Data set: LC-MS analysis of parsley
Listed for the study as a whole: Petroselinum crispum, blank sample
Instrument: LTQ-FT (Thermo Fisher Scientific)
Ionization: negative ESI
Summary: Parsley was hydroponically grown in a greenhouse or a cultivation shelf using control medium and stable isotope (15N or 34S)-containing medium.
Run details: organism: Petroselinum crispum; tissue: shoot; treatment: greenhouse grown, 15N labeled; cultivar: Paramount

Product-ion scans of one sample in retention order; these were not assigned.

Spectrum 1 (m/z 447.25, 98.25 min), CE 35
mz: [279.26]
rel: [1.000]

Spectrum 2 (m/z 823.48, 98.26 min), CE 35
mz: [377.31, 397.29, 411.27, 525.23, 583.40, 659.07, 679.07, 705.73, 723.85, 747.76, 749.55, 762.72, 763.89, 775.84, 779.10, 786.50, 787.49, 791.67, 792.59, 804.13, 805.20, 805.96]
rel: [0.231, 0.193, 0.324, 0.379, 0.304, 0.448, 0.400, 0.439, 0.253, 0.331, 0.731, 0.613, 0.283, 0.196, 0.281, 0.950, 0.803, 0.249, 0.310, 0.335, 0.786, 1.000]

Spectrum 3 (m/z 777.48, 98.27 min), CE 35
mz: [249.18, 253.17, 291.15, 343.12, 573.95, 674.88, 702.74, 703.55, 709.41, 713.11, 715.44, 716.04, 717.24, 718.36, 730.72, 731.80, 732.77, 733.72, 741.56, 749.90, 758.99, 759.64]
rel: [0.243, 0.166, 0.562, 0.136, 0.102, 0.115, 0.125, 0.173, 1.000, 0.384, 0.182, 0.118, 0.130, 0.156, 0.101, 0.158, 0.177, 0.152, 0.190, 0.151, 0.289, 0.974]

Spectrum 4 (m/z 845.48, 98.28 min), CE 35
mz: [537.11, 553.52, 554.57, 555.50, 683.51, 699.44, 700.41, 701.57]
rel: [0.054, 0.076, 0.121, 0.106, 0.086, 0.097, 0.541, 1.000]

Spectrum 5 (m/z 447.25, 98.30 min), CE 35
mz: [279.26]
rel: [1.000]

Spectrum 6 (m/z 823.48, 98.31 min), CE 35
mz: [277.42, 339.00, 465.56, 493.44, 495.17, 512.24, 595.52, 607.61, 665.70, 667.24, 676.48, 731.14, 751.12, 759.95, 763.20, 765.39, 769.02, 779.00, 787.51, 803.07, 804.76, 805.63]
rel: [0.313, 0.196, 0.292, 0.522, 0.211, 0.228, 0.193, 0.219, 0.259, 0.246, 0.459, 0.366, 0.227, 0.274, 0.280, 0.839, 0.402, 1.000, 0.593, 0.218, 0.480, 0.953]

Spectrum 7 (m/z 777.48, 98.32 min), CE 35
mz: [249.20, 279.19, 291.29, 309.20, 484.94, 527.23, 545.26, 553.25, 560.87, 597.29, 693.11, 709.42, 712.85, 717.69, 719.62, 731.43, 733.05, 733.90, 749.60, 759.46, 760.26, 761.55]
rel: [0.218, 0.091, 0.290, 0.150, 0.405, 0.256, 0.107, 0.092, 0.079, 0.076, 0.367, 1.000, 0.198, 0.344, 0.216, 0.262, 0.403, 0.098, 0.103, 0.790, 0.264, 0.100]

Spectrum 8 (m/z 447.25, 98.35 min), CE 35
mz: [279.28]
rel: [1.000]

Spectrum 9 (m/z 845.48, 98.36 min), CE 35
mz: [553.80, 554.52, 555.62, 683.52, 699.21, 700.41, 701.56]
rel: [0.096, 0.068, 0.098, 0.044, 0.049, 0.507, 1.000]

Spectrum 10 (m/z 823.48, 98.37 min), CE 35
mz: [292.92, 340.13, 350.22, 365.91, 405.14, 486.05, 530.42, 549.61, 625.06, 625.95, 710.42, 747.50, 762.34, 763.76, 764.50, 776.53, 778.30, 786.66, 787.30, 788.59, 805.26, 806.90]
rel: [0.415, 0.172, 0.119, 0.146, 0.129, 0.099, 0.140, 0.109, 0.384, 0.313, 0.181, 0.166, 0.126, 0.282, 0.137, 0.104, 0.203, 0.575, 0.122, 0.447, 1.000, 0.234]

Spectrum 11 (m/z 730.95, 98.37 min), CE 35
mz: [269.09, 281.02, 297.14, 331.07, 381.10, 400.09, 424.58, 431.13, 457.20, 481.11, 625.88, 643.77, 657.89, 662.23, 669.67, 671.81, 684.59, 687.71, 694.23, 711.35, 712.44, 713.46]
rel: [0.378, 0.930, 0.506, 0.990, 0.524, 0.384, 0.304, 0.434, 0.895, 0.928, 0.379, 0.469, 0.619, 0.343, 0.341, 0.476, 0.564, 0.546, 0.423, 0.379, 1.000, 0.614]

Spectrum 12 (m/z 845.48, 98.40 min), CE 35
mz: [535.49, 553.44, 681.42, 699.47]
rel: [0.051, 0.168, 0.070, 1.000]

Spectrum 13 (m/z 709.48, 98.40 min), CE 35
mz: [279.23, 280.32, 447.33, 691.22, 692.67]
rel: [1.000, 0.356, 0.141, 0.082, 0.047]

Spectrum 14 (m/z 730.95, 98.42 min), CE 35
mz: [261.45, 269.12, 280.94, 282.31, 331.09, 380.94, 430.98, 455.36, 465.42, 524.34, 531.08, 627.22, 643.72, 662.22, 667.01, 671.83, 673.59, 684.56, 686.07, 712.39, 713.50, 714.40]
rel: [0.383, 0.723, 0.676, 0.208, 0.697, 0.403, 0.278, 0.242, 0.261, 0.245, 0.197, 0.222, 0.350, 0.298, 0.215, 0.224, 0.334, 0.372, 0.401, 1.000, 0.736, 0.331]

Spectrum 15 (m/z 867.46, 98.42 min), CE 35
mz: [557.55, 575.42, 703.51, 721.44]
rel: [0.059, 0.128, 0.201, 1.000]

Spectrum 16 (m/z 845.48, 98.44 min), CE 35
mz: [535.42, 553.45, 681.51, 699.54, 780.92]
rel: [0.056, 0.200, 0.063, 1.000, 0.059]

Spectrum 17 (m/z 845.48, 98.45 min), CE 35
mz: [553.53, 554.54, 682.55, 699.61, 700.55]
rel: [0.101, 0.134, 0.074, 0.348, 1.000]

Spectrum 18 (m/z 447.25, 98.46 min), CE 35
mz: [279.26, 280.24, 431.32]
rel: [0.256, 1.000, 0.061]

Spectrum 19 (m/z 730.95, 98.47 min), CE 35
mz: [269.13, 281.01, 307.23, 331.09, 380.99, 419.10, 431.18, 446.43, 481.01, 488.47, 499.22, 552.47, 605.62, 662.62, 671.57, 686.72, 687.93, 693.36, 712.48, 713.37, 714.04, 714.78]
rel: [0.212, 0.228, 0.275, 0.558, 1.000, 0.211, 0.493, 0.233, 0.421, 0.409, 0.348, 0.231, 0.496, 0.251, 0.429, 0.538, 0.242, 0.219, 0.892, 0.724, 0.779, 0.332]

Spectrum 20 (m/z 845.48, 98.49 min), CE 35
mz: [553.49, 681.49, 699.39, 780.95]
rel: [0.172, 0.068, 1.000, 0.095]

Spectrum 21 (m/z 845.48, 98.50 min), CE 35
mz: [553.35, 554.55, 682.50, 699.68, 700.46, 782.00]
rel: [0.080, 0.176, 0.070, 0.274, 1.000, 0.043]

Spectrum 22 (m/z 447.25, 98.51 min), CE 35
mz: [279.23, 280.24, 431.48]
rel: [0.313, 1.000, 0.049]

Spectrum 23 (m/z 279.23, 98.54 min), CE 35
mz: [206.12, 231.30, 233.15, 237.18, 243.25, 251.29, 259.25, 261.36, 264.03, 279.35]
rel: [0.053, 0.077, 0.046, 0.041, 0.095, 0.065, 0.062, 1.000, 0.040, 0.130]

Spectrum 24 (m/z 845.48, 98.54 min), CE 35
mz: [553.54, 554.54, 682.39, 699.52, 700.54, 781.96]
rel: [0.109, 0.139, 0.062, 0.280, 1.000, 0.049]

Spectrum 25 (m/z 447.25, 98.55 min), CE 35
mz: [279.27, 280.36, 431.42]
rel: [0.258, 1.000, 0.050]

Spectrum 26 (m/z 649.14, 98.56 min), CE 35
mz: [504.76, 565.03, 587.71, 588.70, 589.64, 591.62, 603.77, 604.71, 605.33, 630.40, 631.64]
rel: [0.067, 0.055, 0.058, 0.072, 0.083, 0.068, 0.150, 0.146, 1.000, 0.144, 0.264]

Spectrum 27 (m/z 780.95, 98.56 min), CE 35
mz: [280.94, 331.19, 370.21, 430.89, 457.69, 481.02, 519.15, 532.06, 544.37, 562.49, 581.11, 608.35, 682.12, 685.32, 690.59, 722.43, 734.12, 735.10, 737.48, 746.67, 762.59, 763.70]
rel: [0.087, 0.063, 0.059, 0.070, 0.055, 0.079, 0.098, 0.066, 0.081, 0.107, 0.094, 0.055, 0.065, 0.088, 0.056, 0.131, 0.135, 0.056, 0.145, 0.068, 1.000, 0.083]

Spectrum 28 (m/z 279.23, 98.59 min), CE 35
mz: [155.18, 235.25, 243.39, 259.42, 261.31]
rel: [0.050, 0.113, 0.051, 0.090, 1.000]

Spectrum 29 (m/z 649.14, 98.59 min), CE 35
mz: [409.28, 561.82, 587.43, 589.43, 602.62, 603.76, 605.28, 620.83, 630.50, 631.58]
rel: [0.040, 0.041, 0.093, 0.047, 0.058, 0.063, 1.000, 0.044, 0.089, 0.253]

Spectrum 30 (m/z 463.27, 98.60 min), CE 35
mz: [209.00, 401.47, 419.34, 435.55, 445.33, 446.22, 447.28, 448.31]
rel: [0.103, 0.054, 0.114, 0.044, 0.575, 0.124, 1.000, 0.365]

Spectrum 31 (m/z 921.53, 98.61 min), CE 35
mz: [413.58, 487.23, 489.35, 505.44, 507.39, 647.28, 661.59, 775.43, 830.69, 877.30, 902.62, 903.95, 921.44]
rel: [0.054, 0.099, 0.111, 0.082, 0.204, 0.048, 0.041, 1.000, 0.044, 0.045, 0.077, 0.047, 0.050]

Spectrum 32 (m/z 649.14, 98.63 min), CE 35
mz: [581.81, 587.75, 594.59, 603.58, 605.16, 630.45, 631.49]
rel: [0.065, 0.103, 0.047, 0.132, 1.000, 0.078, 0.359]

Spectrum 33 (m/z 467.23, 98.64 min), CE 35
mz: [405.32, 423.38, 448.71, 449.33, 450.28, 451.35]
rel: [0.057, 0.078, 0.056, 1.000, 0.282, 0.041]

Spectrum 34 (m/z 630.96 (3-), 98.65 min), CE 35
mz: [269.16, 281.18, 323.34, 331.22, 369.34, 461.46, 467.57, 543.33, 547.19, 551.32, 555.10, 563.21, 583.11, 584.18, 585.30, 586.94, 587.68, 594.26, 602.14, 611.87, 612.86, 613.62]
rel: [0.174, 0.288, 0.308, 0.215, 0.184, 0.208, 0.232, 0.272, 0.208, 0.320, 0.263, 1.000, 0.199, 0.753, 0.396, 0.257, 0.319, 0.407, 0.379, 0.228, 0.710, 0.854]

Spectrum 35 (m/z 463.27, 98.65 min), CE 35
mz: [209.00, 419.35, 445.35, 446.34, 447.29, 448.35]
rel: [0.078, 0.105, 0.693, 0.194, 1.000, 0.353]

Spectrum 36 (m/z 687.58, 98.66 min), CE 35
mz: [255.27, 280.25, 281.32, 423.39, 465.81, 601.36, 615.63, 627.27, 641.01, 641.67, 643.20, 669.32]
rel: [0.086, 0.040, 0.112, 0.047, 0.050, 0.045, 0.053, 0.047, 0.095, 1.000, 0.146, 0.083]

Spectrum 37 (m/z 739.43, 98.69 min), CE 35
mz: [277.27, 279.24, 280.33, 415.42, 439.55, 475.53, 547.64, 574.83, 651.69, 677.57, 679.58, 680.42, 684.78, 691.06, 692.54, 693.31, 695.01, 703.01, 710.92, 720.86, 721.62, 723.01]
rel: [0.256, 0.071, 0.052, 0.047, 0.071, 0.051, 0.046, 0.050, 0.044, 0.095, 0.218, 0.098, 0.043, 0.135, 0.128, 1.000, 0.046, 0.112, 0.063, 0.203, 0.115, 0.049]

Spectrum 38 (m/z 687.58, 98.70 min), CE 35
mz: [255.18, 269.04, 281.31, 357.10, 385.65, 404.66, 409.34, 416.03, 503.38, 593.22, 602.65, 603.43, 641.53, 642.99, 643.59, 647.07, 667.08, 669.22, 670.14]
rel: [0.068, 0.053, 0.267, 0.040, 0.053, 0.046, 0.047, 0.048, 0.042, 0.045, 0.053, 0.061, 1.000, 0.168, 0.056, 0.045, 0.045, 0.208, 0.048]

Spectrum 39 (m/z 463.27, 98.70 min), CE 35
mz: [208.91, 403.52, 419.49, 445.30, 446.27, 447.28, 448.37, 457.19]
rel: [0.122, 0.043, 0.096, 1.000, 0.257, 0.981, 0.474, 0.042]

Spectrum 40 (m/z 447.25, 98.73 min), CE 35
mz: [279.28]
rel: [1.000]

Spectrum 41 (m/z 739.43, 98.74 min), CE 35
mz: [277.13, 279.23, 347.42, 415.46, 463.55, 489.56, 521.50, 538.21, 586.94, 630.94, 653.00, 663.43, 677.30, 679.50, 692.59, 693.40, 695.24, 705.44, 718.78, 721.03, 721.74, 730.51]
rel: [0.104, 0.049, 0.061, 0.064, 0.058, 0.067, 0.075, 0.063, 0.085, 0.095, 0.052, 0.064, 0.048, 0.404, 0.200, 1.000, 0.163, 0.117, 0.057, 0.200, 0.160, 0.073]

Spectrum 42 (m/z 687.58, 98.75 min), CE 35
mz: [255.33, 281.31, 357.03, 423.29, 486.20, 541.73, 612.12, 625.46, 627.27, 641.67, 643.08, 668.66, 669.48, 671.37]
rel: [0.188, 0.283, 0.056, 0.047, 0.045, 0.040, 0.048, 0.049, 0.262, 1.000, 0.205, 0.217, 0.175, 0.055]

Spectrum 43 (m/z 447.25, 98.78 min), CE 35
mz: [279.22]
rel: [1.000]

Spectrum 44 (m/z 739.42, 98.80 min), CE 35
mz: [277.22, 279.22, 433.08, 580.78, 631.07, 661.39, 678.36, 679.43, 693.16, 720.79, 721.59]
rel: [0.085, 0.045, 0.096, 0.069, 0.065, 0.053, 0.051, 0.337, 1.000, 0.140, 0.260]

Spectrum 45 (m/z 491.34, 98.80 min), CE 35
mz: [313.37, 447.40, 473.42]
rel: [0.281, 0.047, 1.000]

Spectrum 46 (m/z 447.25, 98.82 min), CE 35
mz: [279.27]
rel: [1.000]

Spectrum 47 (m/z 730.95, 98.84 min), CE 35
mz: [281.05, 325.29, 331.06, 381.02, 419.10, 430.95, 442.51, 477.15, 530.99, 584.60, 632.56, 641.68, 656.88, 669.02, 669.64, 671.65, 685.35, 687.48, 712.85, 713.69, 714.57, 730.80]
rel: [0.838, 0.183, 0.679, 0.352, 0.297, 0.522, 0.152, 0.330, 0.256, 0.476, 0.238, 0.141, 0.164, 0.191, 0.288, 0.431, 0.206, 0.214, 0.568, 1.000, 0.146, 0.208]

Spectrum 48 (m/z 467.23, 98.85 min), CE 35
mz: [405.50, 423.49, 449.30, 450.30, 451.32]
rel: [0.090, 0.059, 1.000, 0.247, 0.043]

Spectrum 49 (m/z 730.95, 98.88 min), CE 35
mz: [280.69, 325.51, 331.16, 343.07, 431.14, 500.71, 508.69, 526.41, 544.29, 581.01, 601.48, 610.78, 627.47, 668.71, 671.60, 673.03, 686.96, 687.90, 710.69, 712.36, 713.53, 715.42]
rel: [0.497, 0.296, 0.507, 0.215, 0.469, 0.177, 0.235, 0.217, 0.177, 0.497, 0.439, 0.302, 0.207, 0.182, 0.275, 0.170, 0.282, 0.568, 0.491, 0.498, 1.000, 0.487]

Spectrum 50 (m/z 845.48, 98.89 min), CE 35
mz: [537.34, 553.39, 681.53, 699.51, 781.01, 800.75, 827.69]
rel: [0.063, 0.153, 0.088, 1.000, 0.659, 0.052, 0.088]

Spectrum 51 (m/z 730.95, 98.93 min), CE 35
mz: [279.35, 281.00, 319.20, 328.78, 331.00, 381.06, 406.36, 431.26, 480.77, 516.79, 563.33, 592.30, 604.15, 657.40, 669.47, 674.55, 684.44, 687.62, 695.55, 711.04, 713.56, 714.99]
rel: [0.166, 0.319, 0.177, 0.194, 0.808, 0.262, 0.186, 0.232, 0.245, 0.235, 0.155, 0.157, 0.143, 0.156, 0.152, 0.202, 0.188, 0.425, 0.218, 0.338, 1.000, 0.152]

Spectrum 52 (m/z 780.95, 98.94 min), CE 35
mz: [269.18, 281.07, 331.38, 381.03, 468.67, 489.15, 490.57, 576.48, 605.39, 631.12, 675.72, 681.43, 691.08, 707.05, 716.12, 720.28, 734.41, 736.34, 746.84, 762.53, 763.53, 764.84]
rel: [0.077, 0.092, 0.041, 0.070, 0.059, 0.045, 0.066, 0.051, 0.049, 0.070, 0.047, 0.075, 0.068, 0.069, 0.049, 0.149, 0.054, 0.049, 0.075, 1.000, 0.334, 0.089]

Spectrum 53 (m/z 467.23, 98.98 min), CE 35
mz: [405.47, 449.26, 450.29]
rel: [0.063, 1.000, 0.193]

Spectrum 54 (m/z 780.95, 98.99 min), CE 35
mz: [381.02, 523.63, 572.83, 575.56, 606.69, 650.32, 696.17, 709.33, 720.79, 734.41, 741.06, 762.54, 763.47]
rel: [0.069, 0.043, 0.048, 0.053, 0.056, 0.046, 0.049, 0.075, 0.047, 0.050, 0.066, 1.000, 0.107]

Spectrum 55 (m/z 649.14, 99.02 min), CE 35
mz: [564.87, 587.65, 591.76, 603.70, 605.15, 617.01, 630.48, 631.62]
rel: [0.048, 0.115, 0.149, 0.159, 1.000, 0.054, 0.176, 0.446]

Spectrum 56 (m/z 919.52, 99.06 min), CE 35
mz: [413.34, 431.29, 487.35, 505.34, 755.61, 773.44]
rel: [0.051, 0.092, 0.100, 0.202, 0.066, 1.000]

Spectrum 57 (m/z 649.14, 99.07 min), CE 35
mz: [309.11, 561.34, 587.34, 594.03, 603.72, 605.16, 613.53, 630.73, 631.52, 633.38]
rel: [0.042, 0.080, 0.181, 0.041, 0.168, 1.000, 0.045, 0.137, 0.330, 0.062]

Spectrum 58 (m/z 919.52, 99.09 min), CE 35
mz: [413.27, 431.28, 487.52, 488.44, 505.34, 506.52, 756.57, 773.48, 774.48]
rel: [0.050, 0.052, 0.042, 0.059, 0.093, 0.115, 0.072, 0.208, 1.000]

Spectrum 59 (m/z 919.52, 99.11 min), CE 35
mz: [413.34, 431.37, 487.38, 505.42, 755.47, 773.41]
rel: [0.059, 0.100, 0.115, 0.204, 0.053, 1.000]

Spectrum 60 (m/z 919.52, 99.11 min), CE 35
mz: [413.27, 414.21, 431.32, 487.27, 488.38, 505.36, 506.29, 756.52, 773.65, 774.48]
rel: [0.045, 0.051, 0.045, 0.103, 0.083, 0.125, 0.114, 0.075, 0.364, 1.000]
